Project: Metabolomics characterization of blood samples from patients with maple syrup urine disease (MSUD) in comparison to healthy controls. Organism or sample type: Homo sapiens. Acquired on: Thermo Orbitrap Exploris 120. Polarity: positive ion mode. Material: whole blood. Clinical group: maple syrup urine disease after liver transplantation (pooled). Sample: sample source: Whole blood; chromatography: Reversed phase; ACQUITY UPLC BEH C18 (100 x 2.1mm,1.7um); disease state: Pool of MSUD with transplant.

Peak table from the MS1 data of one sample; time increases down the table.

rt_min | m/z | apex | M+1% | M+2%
1.66 | 190.090 | 7.1e5 | - | -
1.66 | 784.408 | 6.5e5 | - | -
1.66 | 476.206 | 5.6e5 | - | -
1.66 | 276.126 | 5.4e5 | - | -
1.66 | 422.195 | 4.8e5 | - | -
1.66 | 550.243 | 4.8e5 | - | -
1.66 | 905.392 | 4.7e5 | - | -
1.66 | 172.097 | 4.3e5 | - | -
1.66 | 506.217 | 4.3e5 | - | -
1.66 | 442.192 | 4.1e5 | - | -
1.66 | 280.170 | 3.9e5 | - | -
1.66 | 536.227 | 3.6e5 | - | -
1.66 | 260.186 | 3.6e5 | - | -
1.66 | 534.212 | 3.6e5 | - | -
1.66 | 548.227 | 3.5e5 | - | -
1.66 | 347.124 | 3.1e5 | - | -
1.66 | 114.092 | 2.6e5 | - | -
1.66 | 378.139 | 2.5e5 | - | -
1.66 | 247.144 | 1.6e6 | - | -
1.66 | 904.698 | 1.5e6 | - | -
1.66 | 904.774 | 1.5e6 | - | -
1.66 | 308.091 | 1.2e6 | - | -
1.66 | 490.222 | 1.1e6 | - | -
1.66 | 840.506 | 1.1e6 | - | -
1.66 | 450.227 | 7.4e5 | 48 | -
1.66 | 494.217 | 7.3e5 | - | -
1.66 | 180.065 | 6.9e5 | - | -
1.66 | 626.330 | 6.6e5 | - | -
1.66 | 674.296 | 5.4e5 | - | -
1.66 | 676.312 | 5.3e5 | - | -
1.66 | 171.138 | 5.2e5 | - | -
1.66 | 248.131 | 5.1e5 | - | -
1.66 | 612.315 | 4.9e5 | - | -
1.66 | 582.268 | 4.9e5 | - | -
1.66 | 528.293 | 4.9e5 | - | -
1.66 | 158.961 | 4.4e5 | - | -
1.66 | 905.315 | 4.4e5 | - | -
1.66 | 492.201 | 4.2e5 | - | -
1.66 | 501.202 | 4.2e5 | - | -
1.66 | 387.220 | 4.1e5 | - | -
1.66 | 504.201 | 3.9e5 | - | -
1.66 | 564.258 | 3.7e5 | - | -
1.66 | 706.322 | 3.5e5 | - | -
1.66 | 444.665 | 3.5e5 | - | -
1.66 | 692.307 | 3.4e5 | - | -
1.66 | 608.284 | 2.6e5 | - | -
1.66 | 341.166 | 2.5e5 | - | -
1.66 | 245.186 | 2.5e5 | - | -
1.66 | 690.291 | 2.1e5 | - | -
1.66 | 905.160 | 1.1e6 | - | -
1.66 | 905.238 | 9.6e5 | - | -
1.66 | 568.325 | 9.0e5 | - | -
1.66 | 102.034 | 8.4e5 | - | -
1.66 | 784.272 | 6.4e5 | - | -
1.66 | 230.175 | 6.2e5 | - | -
1.66 | 315.080 | 5.7e5 | - | -
1.66 | 260.164 | 5.6e5 | - | -
1.66 | 610.336 | 5.5e5 | - | -
1.66 | 187.079 | 5.4e5 | - | -
1.66 | 784.472 | 5.2e5 | - | -
1.66 | 449.214 | 5.2e5 | - | -
1.66 | 534.248 | 4.9e5 | - | -
1.66 | 385.220 | 4.6e5 | - | -
1.66 | 447.199 | 4.3e5 | - | -
1.66 | 429.185 | 4.2e5 | - | -
1.66 | 290.160 | 4.2e5 | - | -
1.66 | 624.315 | 4.0e5 | - | -
1.66 | 612.351 | 3.4e5 | - | -
1.66 | 492.237 | 3.3e5 | - | -
1.66 | 530.217 | 3.2e5 | - | -
1.66 | 475.178 | 3.1e5 | - | -
1.66 | 94.045 | 3.1e5 | - | -
1.66 | 349.054 | 3.0e5 | - | -
1.66 | 171.099 | 2.9e5 | - | -
1.66 | 274.201 | 2.8e5 | - | -
1.66 | 678.328 | 2.6e5 | - | -
1.66 | 459.670 | 2.5e5 | - | -
1.66 | 516.237 | 2.4e5 | - | -
1.66 | 279.170 | 2.2e5 | - | -
1.67 | 244.191 | 1.5e6 | - | -
1.67 | 566.273 | 1.4e6 | 32 | -
1.67 | 568.289 | 1.1e6 | 28 | -
1.67 | 504.237 | 1.1e6 | 26 | -
1.67 | 658.301 | 9.2e5 | 47 | -
1.67 | 448.211 | 9.1e5 | - | -
1.67 | 608.320 | 9.0e5 | 35 | -
1.67 | 594.304 | 6.4e5 | - | -
1.67 | 634.301 | 4.8e5 | - | -
1.67 | 592.289 | 4.3e5 | - | -
1.67 | 211.144 | 3.7e5 | - | -
1.67 | 590.273 | 3.7e5 | - | -
1.67 | 500.206 | 3.7e5 | - | -
1.67 | 319.128 | 3.6e5 | - | -
1.67 | 784.206 | 3.6e5 | 164 | -
1.67 | 404.236 | 3.5e5 | - | -
1.67 | 234.116 | 3.3e5 | - | -
1.67 | 610.299 | 3.3e5 | - | -
1.67 | 432.179 | 3.1e5 | - | -
1.67 | 241.107 | 3.1e5 | - | -
1.67 | 486.226 | 3.0e5 | - | -
1.67 | 576.259 | 3.0e5 | - | -
1.67 | 363.238 | 2.8e5 | - | -
1.67 | 636.317 | 2.6e5 | - | -
1.67 | 295.115 | 2.5e5 | - | -
1.67 | 546.248 | 2.3e5 | - | -
1.67 | 211.096 | 2.2e5 | - | -
1.67 | 132.102 | 1.1e6 | - | -
1.67 | 310.201 | 6.5e5 | - | -
1.67 | 111.519 | 5.7e5 | - | -
1.67 | 183.102 | 5.2e5 | - | -
1.67 | 203.085 | 5.0e5 | - | -
1.67 | 123.055 | 4.4e5 | - | -
1.67 | 596.320 | 3.9e5 | - | -
1.67 | 198.076 | 3.8e5 | - | -
1.67 | 574.243 | 2.6e5 | - | -
1.67 | 367.238 | 2.5e5 | - | -
1.68 | 82.537 | 3.7e5 | - | -
1.68 | 111.039 | 3.7e5 | - | -
1.68 | 414.337 | 3.1e5 | - | -
1.68 | 401.189 | 5.5e5 | 48 | -
1.68 | 592.325 | 5.5e5 | - | -
1.68 | 220.097 | 5.0e5 | - | -
1.68 | 904.543 | 4.5e5 | - | -
1.68 | 660.317 | 4.4e5 | - | -
1.68 | 288.217 | 4.4e5 | - | -
1.68 | 933.061 | 3.8e5 | - | -
1.69 | 618.306 | 9.7e5 | 33 | -
1.69 | 135.081 | 6.5e5 | - | -
1.69 | 169.086 | 5.9e5 | - | -
1.69 | 474.676 | 5.3e5 | - | -
1.69 | 337.105 | 4.9e5 | - | -
1.69 | 594.341 | 4.8e5 | - | -
1.69 | 474.226 | 4.4e5 | - | -
1.69 | 260.149 | 4.2e5 | - | -
1.69 | 182.081 | 3.0e5 | - | -
1.69 | 391.150 | 2.6e5 | - | -
1.69 | 384.215 | 2.5e5 | - | -
1.69 | 553.297 | 2.4e5 | - | -
1.69 | 265.104 | 2.4e5 | - | -
1.69 | 336.202 | 1.7e5 | - | -
1.69 | 264.175 | 6.6e5 | - | -
1.69 | 251.185 | 4.9e5 | - | -
1.69 | 620.322 | 3.7e5 | - | -
1.69 | 462.226 | 2.8e5 | - | -
1.69 | 309.131 | 2.6e5 | - | -
1.69 | 195.102 | 2.6e5 | - | -
1.69 | 155.107 | 2.2e5 | - | -
1.69 | 285.134 | 2.2e5 | - | -
1.69 | 169.122 | 1.9e5 | - | -
1.70 | 502.222 | 1.4e6 | 26 | -
1.70 | 301.118 | 7.4e5 | - | -
1.70 | 243.123 | 4.0e5 | - | -
1.70 | 932.999 | 3.8e5 | - | -
1.70 | 278.175 | 3.7e5 | - | -
1.70 | 456.332 | 3.6e5 | - | -
1.70 | 273.167 | 3.4e5 | - | -
1.70 | 206.081 | 2.7e5 | - | -
1.70 | 311.148 | 2.1e5 | - | -
1.70 | 245.138 | 2.1e5 | - | -
1.70 | 291.137 | 3.7e5 | - | -
1.70 | 255.123 | 3.6e5 | - | -
1.70 | 209.117 | 3.5e5 | - | -
1.70 | 137.133 | 3.1e5 | - | -
1.70 | 618.156 | 2.6e5 | - | -
1.70 | 222.076 | 2.5e5 | - | -
1.70 | 477.139 | 2.4e5 | - | -
1.70 | 301.165 | 1.9e5 | - | -
1.70 | 552.294 | 7.4e5 | - | -
1.70 | 240.087 | 5.5e5 | - | -
1.70 | 225.112 | 4.1e5 | - | -
1.70 | 156.991 | 3.5e5 | - | -
1.70 | 329.159 | 3.4e5 | - | -
1.70 | 550.314 | 3.2e5 | - | -
1.70 | 281.139 | 2.9e5 | - | -
1.70 | 590.308 | 2.8e5 | - | -
1.70 | 302.160 | 2.1e5 | - | -
1.71 | 441.246 | 1.2e6 | - | -
1.71 | 251.103 | 9.3e5 | - | -
1.71 | 476.242 | 5.2e5 | - | -
1.71 | 615.180 | 4.4e5 | - | -
1.71 | 461.126 | 4.2e5 | - | -
1.71 | 343.212 | 4.0e5 | - | -
1.71 | 323.147 | 3.9e5 | - | -
1.71 | 602.311 | 2.7e5 | - | -
1.71 | 339.142 | 2.6e5 | - | -
1.71 | 411.237 | 2.5e5 | - | -
1.71 | 297.133 | 2.1e5 | - | -
1.71 | 334.186 | 1.9e5 | - | -
1.71 | 115.076 | 1.8e5 | - | -
1.71 | 453.209 | 1.8e5 | - | -
1.71 | 292.015 | 1.5e6 | - | -
1.71 | 235.092 | 1.2e6 | - | -
1.71 | 409.220 | 1.1e6 | 26 | -
1.71 | 433.220 | 7.7e5 | - | -
1.71 | 299.117 | 6.1e5 | - | -
1.71 | 548.262 | 5.9e5 | - | -
1.71 | 435.235 | 5.0e5 | - | -
1.71 | 199.169 | 4.8e5 | - | -
1.71 | 316.248 | 4.6e5 | - | -
1.71 | 255.059 | 4.3e5 | - | -
1.71 | 425.215 | 4.3e5 | - | -
1.71 | 141.091 | 3.8e5 | - | -
1.71 | 213.112 | 3.7e5 | - | -
1.71 | 345.227 | 3.5e5 | - | -
1.71 | 387.238 | 3.4e5 | - | -
1.71 | 257.138 | 3.1e5 | - | -
1.71 | 251.128 | 2.9e5 | - | -
1.71 | 426.248 | 2.9e5 | - | -
1.71 | 115.964 | 2.9e5 | - | -
1.71 | 574.278 | 2.9e5 | - | -
1.71 | 558.248 | 2.7e5 | - | -
1.71 | 242.102 | 2.7e5 | - | -
1.71 | 272.149 | 2.6e5 | - | -
1.71 | 379.173 | 2.5e5 | - | -
1.71 | 425.194 | 2.5e5 | - | -
1.71 | 447.178 | 2.3e5 | - | -
1.71 | 286.165 | 2.2e5 | - | -
1.71 | 171.149 | 2.2e5 | - | -
1.71 | 593.328 | 2.2e5 | - | -
1.71 | 221.117 | 2.2e5 | - | -
1.71 | 217.180 | 2.0e5 | - | -
1.72 | 314.233 | 6.7e5 | - | -
1.72 | 255.056 | 5.9e5 | - | -
1.72 | 576.294 | 5.5e5 | - | -
1.72 | 431.204 | 5.3e5 | - | -
1.72 | 578.309 | 5.2e5 | - | -
1.72 | 407.204 | 4.8e5 | - | -
1.72 | 239.128 | 4.5e5 | - | -
1.72 | 404.264 | 4.0e5 | - | -
1.72 | 580.325 | 3.9e5 | - | -
1.72 | 566.309 | 3.8e5 | - | -
1.72 | 779.520 | 3.2e5 | - | -
1.72 | 181.122 | 2.8e5 | - | -
1.72 | 216.525 | 2.6e5 | - | -
1.72 | 353.158 | 2.5e5 | - | -
1.72 | 193.122 | 2.4e5 | - | -
1.72 | 328.248 | 2.2e5 | - | -
1.72 | 351.141 | 2.2e5 | - | -
1.72 | 355.136 | 2.2e5 | - | -
1.72 | 369.190 | 2.0e5 | - | -
1.72 | 318.155 | 1.8e5 | - | -
1.72 | 381.152 | 1.8e5 | - | -
1.72 | 112.520 | 1.8e5 | - | -
1.72 | 550.278 | 1.5e6 | 32 | -
1.72 | 274.165 | 7.1e5 | - | -
1.72 | 118.086 | 6.3e5 | - | -
1.72 | 156.012 | 4.8e5 | - | -
1.72 | 269.139 | 4.3e5 | - | -
1.72 | 195.519 | 3.2e5 | - | -
1.72 | 318.052 | 3.1e5 | - | -
1.72 | 167.107 | 2.9e5 | - | -
1.72 | 271.154 | 2.9e5 | - | -
1.72 | 304.175 | 2.8e5 | - | -
1.72 | 352.220 | 2.8e5 | - | -
1.72 | 381.189 | 2.7e5 | - | -
1.72 | 933.178 | 2.7e5 | - | -
1.72 | 397.184 | 2.4e5 | - | -
1.72 | 165.091 | 2.3e5 | - | -
1.72 | 455.226 | 2.1e5 | - | -
1.73 | 367.209 | 9.1e5 | - | -
1.73 | 211.133 | 4.8e5 | - | -
1.73 | 283.154 | 3.8e5 | - | -
1.73 | 932.941 | 3.7e5 | - | -
1.73 | 309.227 | 3.1e5 | - | -
1.73 | 279.120 | 3.0e5 | - | -
1.73 | 337.162 | 2.9e5 | - | -
1.73 | 367.173 | 2.7e5 | - | -
1.73 | 127.112 | 2.6e5 | - | -
1.73 | 423.199 | 2.4e5 | - | -
1.73 | 291.195 | 2.3e5 | - | -
1.73 | 434.223 | 2.3e5 | - | -
1.73 | 409.183 | 2.2e5 | - | -
1.73 | 327.217 | 5.1e5 | - | -
1.73 | 316.175 | 3.1e5 | - | -
1.73 | 146.060 | 3.0e5 | - | -
1.73 | 512.298 | 2.8e5 | - | -
1.73 | 355.175 | 2.1e5 | - | -
1.73 | 169.122 | 2.0e5 | - | -
1.73 | 353.195 | 1.8e5 | - | -
1.74 | 626.354 | 1.1e6 | 36 | -
1.74 | 223.133 | 2.9e5 | - | -
1.74 | 309.169 | 2.3e5 | - | -
1.74 | 153.091 | 2.2e5 | - | -
1.74 | 249.149 | 1.9e5 | - | -
1.74 | 439.230 | 8.8e5 | 21 | -
1.74 | 227.128 | 4.7e5 | - | -
1.74 | 450.321 | 3.3e5 | - | -
1.74 | 171.102 | 3.0e5 | - | -
1.74 | 309.206 | 2.9e5 | - | -
1.74 | 365.194 | 2.8e5 | - | -
1.74 | 197.117 | 2.8e5 | - | -
1.74 | 363.216 | 2.5e5 | - | -
1.74 | 332.170 | 2.3e5 | - | -
1.74 | 196.097 | 2.3e5 | - | -
1.74 | 174.012 | 2.1e5 | - | -
1.74 | 393.188 | 2.0e5 | - | -
1.74 | 351.178 | 1.9e5 | - | -
1.74 | 574.312 | 1.8e5 | - | -
1.74 | 183.138 | 1.7e5 | - | -
1.74 | 221.154 | 1.6e5 | - | -
1.75 | 393.225 | 1.1e6 | 22 | -
1.75 | 604.327 | 1.0e6 | 27 | -
1.75 | 274.274 | 9.0e5 | 18 | -
1.75 | 302.196 | 6.2e5 | - | -
1.75 | 415.209 | 5.2e5 | - | -
1.75 | 110.522 | 4.4e5 | - | -
1.75 | 434.275 | 4.3e5 | - | -
1.75 | 288.181 | 3.6e5 | - | -
1.75 | 332.207 | 3.5e5 | - | -
1.75 | 179.107 | 3.4e5 | - | -
1.75 | 437.251 | 3.2e5 | - | -
1.75 | 428.264 | 3.2e5 | - | -
1.75 | 606.343 | 2.9e5 | - | -
1.75 | 235.133 | 2.8e5 | - | -
1.75 | 376.233 | 2.8e5 | - | -
1.75 | 316.212 | 2.7e5 | - | -
1.75 | 313.164 | 2.7e5 | - | -
1.75 | 357.206 | 2.6e5 | - | -
1.75 | 207.159 | 2.5e5 | - | -
1.75 | 346.186 | 2.5e5 | - | -
1.75 | 532.267 | 2.4e5 | - | -
1.75 | 455.204 | 2.0e5 | - | -
1.75 | 386.217 | 2.0e5 | - | -
1.75 | 395.205 | 1.9e5 | - | -
1.75 | 494.193 | 1.8e5 | - | -
1.75 | 423.178 | 1.7e5 | - | -
1.75 | 357.191 | 1.7e5 | - | -
1.75 | 351.216 | 9.1e5 | - | -
1.75 | 383.243 | 5.8e5 | - | -
1.75 | 388.269 | 4.6e5 | - | -
1.75 | 438.321 | 4.5e5 | - | -
1.75 | 395.241 | 4.3e5 | - | -
1.75 | 510.283 | 4.0e5 | - | -
1.75 | 643.380 | 4.0e5 | - | -
1.75 | 255.113 | 3.8e5 | - | -
1.75 | 330.191 | 3.3e5 | - | -
1.75 | 349.200 | 3.2e5 | - | -
1.75 | 381.227 | 3.2e5 | - | -
1.75 | 417.224 | 3.2e5 | - | -
1.75 | 360.202 | 3.1e5 | - | -
1.75 | 297.170 | 3.0e5 | - | -
1.75 | 413.193 | 2.9e5 | - | -
1.75 | 344.207 | 2.8e5 | - | -
1.75 | 83.060 | 2.8e5 | - | -
1.75 | 432.296 | 2.7e5 | - | -
1.75 | 409.198 | 2.7e5 | - | -
1.75 | 432.259 | 2.3e5 | - | -
1.75 | 331.129 | 2.3e5 | - | -
1.75 | 383.206 | 2.3e5 | - | -
1.75 | 325.164 | 2.3e5 | - | -
1.75 | 348.238 | 2.3e5 | - | -
1.75 | 339.180 | 2.3e5 | - | -
1.75 | 314.196 | 2.1e5 | - | -
1.75 | 183.078 | 2.0e5 | - | -
1.75 | 290.196 | 2.0e5 | - | -
1.75 | 304.212 | 1.9e5 | - | -
1.75 | 358.186 | 1.7e5 | - | -
1.75 | 205.122 | 1.7e5 | - | -
1.75 | 323.185 | 1.7e5 | - | -
1.75 | 411.200 | 1.5e5 | - | -
1.75 | 244.191 | 8.0e5 | - | -
1.75 | 333.206 | 7.4e5 | 23 | -
1.75 | 341.196 | 2.7e5 | - | -
1.75 | 232.137 | 2.7e5 | - | -
1.75 | 320.207 | 2.5e5 | - | -
1.75 | 397.222 | 2.3e5 | - | -
1.75 | 307.151 | 2.1e5 | - | -
1.75 | 368.279 | 2.0e5 | - | -
1.75 | 465.246 | 1.9e5 | - | -
1.75 | 371.242 | 1.6e5 | - | -
1.75 | 189.087 | 1.4e5 | - | -
1.76 | 448.306 | 4.8e5 | - | -
1.76 | 402.249 | 3.9e5 | - | -
1.76 | 442.353 | 3.8e5 | - | -
1.76 | 657.204 | 2.9e5 | - | -
1.76 | 410.254 | 2.9e5 | - | -
1.76 | 430.295 | 2.9e5 | - | -
1.76 | 285.170 | 2.7e5 | - | -
1.76 | 213.149 | 2.7e5 | - | -
1.76 | 300.181 | 2.5e5 | - | -
1.76 | 399.238 | 2.4e5 | - | -
1.76 | 390.212 | 1.8e5 | - | -
1.76 | 335.222 | 1.1e6 | 23 | -
1.76 | 348.274 | 8.4e5 | 20 | -
1.76 | 365.232 | 8.0e5 | - | -
1.76 | 68.464 | 4.6e5 | - | -
1.76 | 344.279 | 4.1e5 | - | -
1.76 | 318.191 | 3.7e5 | - | -
1.76 | 275.142 | 2.8e5 | - | -
1.76 | 265.144 | 2.6e5 | - | -
1.76 | 379.248 | 2.3e5 | - | -
1.76 | 400.233 | 2.2e5 | - | -
1.76 | 390.285 | 2.1e5 | - | -
1.76 | 420.259 | 2.0e5 | - | -
1.76 | 266.172 | 1.7e5 | - | -
1.76 | 384.246 | 1.7e5 | - | -
1.76 | 444.259 | 1.7e5 | - | -
1.76 | 279.159 | 1.6e5 | - | -
1.76 | 151.112 | 1.6e5 | - | -
1.76 | 404.228 | 1.6e5 | - | -
